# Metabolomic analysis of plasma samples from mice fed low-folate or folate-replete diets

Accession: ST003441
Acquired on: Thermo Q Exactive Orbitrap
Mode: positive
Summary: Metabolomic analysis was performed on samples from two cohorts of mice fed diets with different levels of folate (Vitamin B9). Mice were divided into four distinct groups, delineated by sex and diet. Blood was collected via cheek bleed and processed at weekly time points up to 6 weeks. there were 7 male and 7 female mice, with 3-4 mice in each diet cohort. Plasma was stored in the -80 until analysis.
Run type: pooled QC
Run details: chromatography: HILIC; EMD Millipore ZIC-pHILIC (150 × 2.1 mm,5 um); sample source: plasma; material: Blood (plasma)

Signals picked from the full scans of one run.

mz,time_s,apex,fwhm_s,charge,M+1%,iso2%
109.076,441,1.5e5,82,-,-,-
304.175,441,1.3e5,17,-,-,-
197.053,441,1.3e5,11,-,-,-
515.988,441,9.9e4,39,-,-,-
380.173,441,8.5e4,26,-,-,-
251.047,441,7.4e4,42,-,-,-
834.415,442,3.8e5,11,-,-,-
127.050,442,2.9e5,12,-,-,-
758.741,442,1.6e5,11,-,-,-
893.577,442,1.5e5,10,-,-,-
175.071,442,1.1e5,12,-,-,-
875.230,442,1.1e5,8,-,-,-
158.045,442,1.0e5,8,-,-,-
123.092,442,6.5e4,10,-,-,-
168.065,442,5.5e4,26,-,-,-
179.064,442,5.0e4,13,-,-,-
322.054,443,2.7e5,13,-,-,-
893.147,443,2.7e5,19,-,-,-
893.719,443,9.4e4,15,-,-,-
892.861,444,2.6e5,13,-,-,-
120.102,444,1.4e5,14,-,-,-
100.039,444,1.0e5,13,-,-,-
98.984,444,9.5e4,11,-,-,-
371.315,444,8.3e4,26,-,-,-
180.102,444,8.0e4,17,-,-,-
116.039,446,3.5e5,16,-,-,-
893.004,446,2.8e5,36,-,-,-
155.011,446,1.7e5,8,-,-,-
146.081,446,8.1e4,15,-,-,-
285.102,446,7.7e4,10,-,-,-
177.087,446,7.3e4,7,-,-,-
116.079,447,1.2e5,14,-,-,-
116.060,447,1.2e5,11,-,-,-
117.068,448,4.7e5,7,-,-,-
971.030,448,4.5e5,7,-,-,-
732.242,448,3.5e5,10,-,-,-
116.077,448,2.7e5,12,-,-,-
194.048,448,2.6e5,14,-,-,-
835.018,448,2.5e5,24,-,-,-
122.089,448,1.8e5,13,-,-,-
928.018,448,1.6e5,7,-,-,-
960.803,448,1.6e5,8,-,-,-
195.123,448,1.4e5,25,-,-,-
137.096,448,8.9e4,76,-,-,-
331.002,448,8.7e4,19,-,-,-
113.090,448,7.0e4,10,-,-,-
393.290,448,6.5e4,6,-,-,-
219.019,449,4.2e5,13,-,-,-
121.087,449,2.2e5,12,-,-,-
221.017,449,1.8e5,13,-,-,-
963.806,449,1.3e5,13,-,-,-
122.120,449,1.2e5,10,-,-,-
139.087,449,8.2e4,10,-,-,-
215.035,449,8.0e4,7,-,-,-
107.632,449,7.1e4,20,-,-,-
138.053,450,4.2e5,10,-,-,-
333.172,450,2.5e5,18,-,-,-
371.122,450,2.3e5,12,-,-,-
166.048,450,1.1e5,8,-,-,-
297.080,450,1.1e5,5,-,-,-
74.072,450,9.3e4,7,-,-,-
102.091,450,8.3e4,21,-,-,-
100.112,450,6.0e4,12,-,-,-
731.239,452,5.4e5,12,-,-,-
966.693,452,2.2e5,13,-,-,-
969.918,452,2.0e5,6,-,-,-
498.281,452,1.7e5,18,-,-,-
231.134,452,1.4e5,13,-,-,-
737.254,452,1.3e5,10,-,-,-
416.028,452,1.1e5,23,-,-,-
158.093,452,1.1e5,13,-,-,-
792.753,452,9.3e4,13,-,-,-
506.348,452,8.9e4,7,-,-,-
446.168,452,8.9e4,18,-,-,-
157.097,453,2.4e5,19,-,-,-
225.033,453,1.1e5,13,-,-,-
160.097,454,5.8e5,14,-,-,-
224.113,454,1.5e5,10,-,-,-
128.082,454,7.3e4,13,-,-,-
872.026,455,4.1e5,30,-,-,-
871.625,455,3.8e5,11,-,-,-
217.118,455,1.7e5,20,-,-,-
126.091,455,1.4e5,23,-,-,-
163.075,455,1.0e5,50,-,-,-
97.040,455,6.3e4,10,-,-,-
871.726,456,5.9e5,18,-,-,-
175.058,456,2.5e5,12,-,-,-
140.118,456,2.4e5,82,-,-,-
211.105,456,2.3e5,12,-,-,-
963.693,456,2.1e5,16,-,-,-
960.468,456,1.4e5,10,-,-,-
167.082,456,1.2e5,20,-,-,-
97.991,456,1.1e5,15,-,-,-
213.160,456,1.0e5,10,-,-,-
107.608,456,9.8e4,8,-,-,-
107.595,456,8.4e4,18,-,-,-
969.251,458,4.5e5,6,-,-,-
217.155,458,2.2e5,12,-,-,-
167.107,458,6.7e4,7,-,-,-
208.155,458,6.5e4,11,-,-,-
113.035,459,1.4e5,11,-,-,-
966.475,459,1.3e5,16,-,-,-
967.362,459,1.2e5,7,-,-,-
164.067,459,7.4e4,14,-,-,-
970.030,460,3.8e5,8,-,-,-
872.227,460,3.2e5,8,-,-,-
966.582,460,2.0e5,12,-,-,-
958.471,460,1.5e5,14,-,-,-
212.178,461,3.2e5,19,-,-,-
971.362,461,3.1e5,15,-,-,-
91.054,461,2.2e5,14,-,-,-
973.139,461,1.5e5,11,-,-,-
963.470,461,1.4e5,11,-,-,-
242.019,461,1.2e5,8,-,-,-
215.175,461,1.2e5,12,-,-,-
439.211,461,1.2e5,10,-,-,-
107.620,461,1.2e5,25,-,-,-
219.195,461,1.0e5,27,-,-,-
614.181,461,9.3e4,7,-,-,-
107.049,461,7.9e4,8,-,-,-
797.249,462,2.4e5,14,1,59,-
141.066,462,1.3e5,21,-,-,-
795.573,462,1.2e5,13,-,-,-
140.082,462,1.0e5,11,-,-,-
429.100,462,8.4e4,6,-,-,-
353.207,462,8.0e4,12,-,-,-
118.065,464,3.6e5,18,-,-,-
219.134,464,3.1e5,12,-,-,-
121.065,464,2.6e5,13,-,-,-
137.060,464,1.8e5,14,-,-,-
95.049,464,1.5e5,11,-,-,-
437.132,464,1.4e5,13,-,-,-
248.027,464,1.4e5,14,-,-,-
260.059,464,1.3e5,11,-,-,-
948.687,464,9.8e4,8,-,-,-
227.139,464,8.1e4,7,-,-,-
204.063,465,3.7e5,13,-,-,-
971.141,465,3.3e5,19,-,-,-
173.082,465,2.1e5,15,-,-,-
183.078,465,1.6e5,14,-,-,-
794.117,466,5.8e5,6,-,-,-
143.082,466,5.4e5,14,-,-,-
871.926,466,4.7e5,21,-,-,-
144.096,466,2.1e5,13,-,-,-
212.115,466,1.2e5,12,-,-,-
129.092,466,1.1e5,10,-,-,-
182.017,466,8.3e4,10,-,-,-
794.481,467,5.2e5,6,-,-,-
873.129,467,4.2e5,15,-,-,-
972.477,467,2.4e5,29,-,-,-
171.090,467,9.7e4,10,-,-,-
236.073,468,5.4e5,57,-,-,-
794.299,468,3.5e5,21,-,-,-
873.027,468,2.8e5,8,-,-,-
107.632,468,9.8e4,17,-,-,-
972.256,469,3.1e5,12,-,-,-
115.050,469,1.9e5,11,-,-,-
869.224,469,1.6e5,12,-,-,-
261.121,469,1.6e5,45,-,-,-
120.081,469,7.5e4,20,-,-,-
971.030,471,5.5e5,12,-,-,-
871.826,471,4.2e5,33,2,60,-
967.136,471,2.1e5,11,-,-,-
875.031,472,5.7e5,15,-,-,-
970.030,472,4.8e5,11,-,-,-
793.934,472,2.7e5,16,-,-,-
967.029,472,2.4e5,18,1,85,-
872.426,472,1.5e5,20,-,-,-
133.061,472,1.5e5,8,-,-,-
783.756,472,1.5e5,19,-,-,-
618.181,472,1.5e5,13,-,-,-
162.057,473,4.9e5,14,-,-,-
972.809,473,4.2e5,18,-,-,-
144.066,473,4.2e5,14,-,-,-
212.014,473,3.2e5,41,-,-,-
646.689,473,2.7e5,20,-,-,-
972.588,473,2.6e5,24,-,-,-
793.844,473,2.6e5,20,-,-,-
123.040,473,2.2e5,69,-,-,-
400.887,473,1.5e5,85,-,-,-
291.119,473,1.3e5,6,-,-,-
90.055,473,1.1e5,10,-,-,-
140.082,473,1.1e5,17,-,-,-
180.069,473,1.0e5,7,-,-,-
875.629,474,3.9e5,14,-,-,-
872.126,474,3.2e5,20,-,-,-
212.897,474,9.4e4,20,-,-,-
874.029,475,4.9e5,10,-,-,-
871.523,475,3.1e5,6,-,-,-
162.124,475,2.6e5,10,-,-,-
966.473,475,1.8e5,11,-,-,-
794.025,477,4.9e5,17,-,-,-
743.591,477,4.2e5,12,-,-,-
743.541,477,3.5e5,10,-,-,-
972.920,477,2.8e5,13,-,-,-
775.304,477,2.5e5,8,-,-,-
102.091,477,1.6e5,13,-,-,-
176.092,477,1.2e5,12,-,-,-
423.183,478,3.7e5,45,-,-,-
676.310,478,2.8e5,32,-,-,-
676.038,479,5.2e5,8,-,-,-
972.367,479,3.9e5,14,-,-,-
743.842,479,3.6e5,12,-,-,-
782.620,479,2.6e5,13,-,-,-
972.697,479,2.6e5,30,-,-,-
743.492,479,2.4e5,18,-,-,-
212.033,479,1.8e5,47,-,-,-
134.081,479,1.6e5,19,-,-,-
130.050,479,1.1e5,23,-,-,-
162.166,480,5.5e5,6,-,-,-
128.954,480,5.4e5,38,-,-,-
794.390,480,4.0e5,8,-,-,-
708.133,480,3.1e5,18,-,-,-
266.111,480,2.6e5,16,-,-,-
405.199,480,2.6e5,56,-,-,-
142.134,480,1.7e5,69,-,-,-
215.139,480,1.6e5,14,-,-,-
175.090,480,1.3e5,18,-,-,-
794.572,481,2.3e5,26,-,-,-
304.899,481,1.3e5,63,-,-,-
244.129,483,5.6e5,26,-,-,-
708.278,483,3.9e5,10,-,-,-
144.102,483,2.7e5,12,-,-,-
113.071,483,1.4e5,50,-,-,-
645.469,484,1.9e5,26,-,-,-
706.705,484,1.5e5,10,-,-,-
315.082,485,4.9e5,12,-,-,-
244.079,485,1.3e5,5,-,-,-
158.081,485,1.2e5,12,-,-,-
190.050,485,1.1e5,12,-,-,-
743.739,486,4.2e5,23,-,-,-
676.265,486,2.9e5,18,-,-,-
782.727,486,2.9e5,36,-,-,-
743.943,486,1.9e5,7,-,-,-
385.128,486,1.6e5,10,-,-,-
142.098,486,1.3e5,32,-,-,-
206.045,486,1.1e5,13,-,-,-
708.089,487,3.4e5,7,-,-,-
676.355,487,2.8e5,8,-,-,-
212.081,487,2.3e5,45,-,-,-
129.066,487,1.8e5,23,-,-,-
646.819,489,2.8e5,21,-,-,-
678.084,489,2.3e5,11,-,-,-
781.305,489,1.7e5,14,-,-,-
97.991,489,9.3e4,12,-,-,-
872.226,489,8.9e4,13,-,-,-
197.090,490,5.8e5,12,-,-,-
676.399,490,2.3e5,12,-,-,-
875.927,490,2.0e5,18,-,-,-
743.542,490,1.9e5,13,-,-,-
708.372,491,4.1e5,36,-,-,-
176.111,491,3.1e5,13,-,-,-
112.076,491,2.7e5,16,-,-,-
272.151,491,9.3e4,7,-,-,-
148.097,492,3.7e5,16,-,-,-
742.239,492,2.4e5,8,-,-,-
676.218,493,4.8e5,14,-,-,-
708.229,493,4.4e5,18,-,-,-
794.117,493,2.9e5,5,-,-,-
782.832,493,2.9e5,31,-,-,-
645.644,493,2.3e5,10,-,-,-
929.489,493,1.5e5,12,-,-,-
173.092,495,4.9e5,15,-,-,-
708.515,495,2.2e5,19,-,-,-
706.989,495,1.8e5,17,-,-,-
783.881,496,1.7e5,11,-,-,-
910.395,496,1.3e5,15,-,-,-
212.078,496,1.2e5,19,-,-,-
782.779,497,2.8e5,30,-,-,-
742.189,497,2.4e5,15,-,-,-
172.067,497,1.8e5,8,-,-,-
972.479,497,1.7e5,9,-,-,-
165.088,497,1.2e5,31,-,-,-
708.180,498,3.1e5,32,-,-,-
803.525,498,2.3e5,13,-,-,-
705.748,498,1.8e5,9,-,-,-
708.562,498,1.6e5,11,-,-,-
853.494,499,2.6e5,34,-,-,-
645.425,499,2.2e5,21,-,-,-
674.808,499,2.2e5,25,-,-,-
824.653,499,1.7e5,37,-,-,-
826.046,499,1.3e5,9,-,-,-
205.086,499,1.2e5,47,-,-,-
972.255,499,1.1e5,8,-,-,-
676.266,501,5.1e5,8,-,-,-
213.000,501,3.9e5,9,-,-,-
674.990,501,3.1e5,15,-,-,-
853.432,501,2.8e5,19,-,-,-
742.339,501,1.0e5,8,-,-,-
708.469,502,3.8e5,5,-,-,-
646.777,502,2.2e5,12,-,-,-
395.151,502,1.4e5,9,-,-,-
168.077,503,3.6e5,12,-,-,-
675.992,503,3.2e5,18,-,-,-
348.176,503,2.7e5,19,-,-,-
619.826,503,2.5e5,9,-,-,-
803.232,503,2.5e5,21,-,-,-
646.729,503,2.4e5,8,-,-,-
706.988,503,2.3e5,19,-,-,-
646.646,503,1.9e5,8,-,-,-
229.130,503,1.6e5,6,-,-,-
742.290,504,4.7e5,9,-,-,-
708.228,504,4.3e5,7,-,-,-
781.250,504,1.7e5,14,-,-,-
826.432,504,1.7e5,9,-,-,-
154.044,504,1.2e5,45,-,-,-
674.081,504,1.2e5,9,-,-,-
166.123,504,1.0e5,14,-,-,-
706.846,505,3.4e5,15,-,-,-
646.602,505,3.2e5,14,-,-,-
743.592,505,2.7e5,13,-,-,-
782.674,505,2.6e5,44,-,-,-
744.440,505,2.1e5,15,-,-,-
675.899,505,1.7e5,9,-,-,-
74.096,505,1.1e5,42,-,-,-
676.174,506,4.8e5,13,-,-,-
706.894,506,3.9e5,13,-,-,-
988.701,506,3.3e5,14,-,-,-
674.717,506,3.2e5,9,-,-,-
742.138,506,2.7e5,11,-,-,-
181.008,506,2.0e5,6,-,-,-
853.558,506,1.9e5,14,-,-,-
247.058,506,1.7e5,8,-,-,-
122.084,506,1.3e5,6,-,-,-
334.140,508,3.5e5,8,-,-,-
271.092,508,2.6e5,9,-,-,-
106.116,508,2.0e5,11,-,-,-
743.840,508,1.8e5,14,-,-,-
127.050,508,1.6e5,12,-,-,-
988.588,508,1.6e5,17,3,182,-
706.942,509,3.7e5,25,-,-,-
853.619,509,3.4e5,6,-,-,-
181.033,509,2.8e5,12,-,-,-
108.091,509,2.5e5,15,-,-,-
674.898,509,2.4e5,7,-,-,-
758.830,509,1.7e5,17,-,-,-
826.212,509,1.5e5,8,-,-,-
203.015,510,5.7e5,13,-,-,-
874.754,510,2.2e5,17,-,-,-
803.349,510,1.9e5,28,-,-,-
90.055,511,4.6e5,9,-,-,-
743.642,511,4.1e5,11,-,-,-
262.129,511,2.6e5,9,-,-,-
989.036,511,2.5e5,7,-,-,-
744.536,511,2.3e5,24,-,-,-
188.103,511,1.6e5,8,-,-,-
217.107,511,1.2e5,14,-,-,-
176.128,511,1.1e5,5,-,-,-
781.145,511,1.1e5,11,-,-,-
233.063,511,1.1e5,11,-,-,-
219.027,512,3.0e5,14,-,-,-
989.145,512,2.5e5,15,-,-,-
875.630,512,2.3e5,8,-,-,-
651.144,512,2.1e5,8,-,-,-
782.990,512,1.9e5,11,-,-,-
803.172,512,1.5e5,7,-,-,-
136.062,512,1.0e5,11,-,-,-
134.081,514,3.7e5,13,-,-,-
204.056,514,3.4e5,20,-,-,-
676.128,514,3.2e5,9,-,-,-
744.392,514,1.4e5,11,-,-,-
231.143,514,1.2e5,13,-,-,-
240.142,514,1.2e5,18,-,-,-
803.409,515,2.4e5,25,-,-,-
205.118,515,1.4e5,18,-,-,-
710.920,515,1.2e5,9,-,-,-
710.830,515,1.2e5,7,-,-,-
163.060,516,4.3e5,8,-,-,-
212.109,516,3.7e5,25,-,-,-
781.963,516,1.9e5,11,-,-,-
742.339,516,1.8e5,14,-,-,-
669.179,516,1.8e5,14,-,-,-
781.914,516,1.5e5,14,-,-,-
247.140,516,1.5e5,11,-,-,-
212.115,516,1.3e5,7,-,-,-
798.935,516,1.1e5,12,-,-,-
384.221,516,1.1e5,14,-,-,-
212.176,517,4.3e5,26,-,-,-
318.939,517,3.2e5,9,-,-,-
159.051,517,2.0e5,5,-,-,-
295.129,517,1.2e5,7,-,-,-
96.922,517,9.5e4,7,-,-,-
713.066,518,2.9e5,9,-,-,-
743.541,518,2.6e5,14,-,-,-
391.960,518,2.3e5,24,-,-,-
312.987,518,1.5e5,6,-,-,-
248.113,518,1.4e5,5,-,-,-
717.059,518,1.4e5,8,-,-,-
177.044,518,1.3e5,6,-,-,-
179.041,518,1.2e5,6,-,-,-
322.107,518,1.0e5,7,-,-,-
285.047,518,1.0e5,5,-,-,-
711.068,519,3.0e5,9,-,-,-
338.050,519,3.0e5,8,-,-,-
80.948,519,2.7e5,16,-,-,-
715.063,519,2.5e5,9,-,-,-
340.047,519,2.4e5,8,-,-,-
446.053,519,2.1e5,8,-,-,-
826.104,519,2.0e5,13,-,-,-
308.091,519,2.0e5,19,-,-,-
